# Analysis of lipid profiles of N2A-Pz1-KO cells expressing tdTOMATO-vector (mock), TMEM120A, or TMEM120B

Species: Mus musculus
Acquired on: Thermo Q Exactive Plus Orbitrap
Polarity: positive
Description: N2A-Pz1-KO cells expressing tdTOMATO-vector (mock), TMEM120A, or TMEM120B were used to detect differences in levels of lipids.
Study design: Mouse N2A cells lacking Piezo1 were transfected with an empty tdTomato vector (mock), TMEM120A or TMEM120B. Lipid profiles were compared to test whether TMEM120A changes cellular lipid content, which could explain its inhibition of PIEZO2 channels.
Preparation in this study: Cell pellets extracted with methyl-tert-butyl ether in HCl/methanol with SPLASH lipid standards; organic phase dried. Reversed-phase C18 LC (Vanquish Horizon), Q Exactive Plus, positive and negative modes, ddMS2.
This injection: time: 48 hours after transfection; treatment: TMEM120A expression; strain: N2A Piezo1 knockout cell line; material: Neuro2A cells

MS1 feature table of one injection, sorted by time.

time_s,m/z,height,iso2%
370,555.8889,1.8e5,-
391,403.1745,1.5e5,-
392,425.1561,2.6e5,-
392,420.2008,1.6e5,-
396,460.2684,4.1e5,-
396,446.2527,1.1e5,-
396,385.1638,1.0e5,-
397,378.2115,1.3e5,-
397,332.9937,2.0e5,-
397,418.2214,1.9e5,-
397,500.2802,1.2e5,-
398,425.1351,1.9e5,-
398,475.2875,6.4e5,-
398,445.2324,1.3e5,-
399,461.2717,1.2e5,-
399,430.2023,1.1e5,-
400,320.1890,9.5e4,-
400,302.1591,2.7e5,-
400,324.1410,1.0e5,-
402,319.1857,6.2e5,-
402,389.2636,1.7e5,-
404,466.1747,3.7e5,-
404,354.9392,2.1e5,-
404,403.2795,1.0e5,-
405,449.1480,1.4e5,-
407,360.9562,1.0e5,-
411,348.9660,2.9e5,29
411,348.3101,1.7e5,-
413,498.2818,7.3e5,3
415,370.9116,1.8e5,-
415,316.2840,1.1e5,-
418,456.2348,1.4e5,-
419,318.2993,7.2e5,-
419,311.1848,2.9e5,-
420,319.3028,1.4e5,-
420,361.2908,1.3e5,-
420,370.2945,9.5e4,-
421,356.2788,9.5e4,-
421,317.2840,5.2e5,71
421,362.2872,2.7e5,-
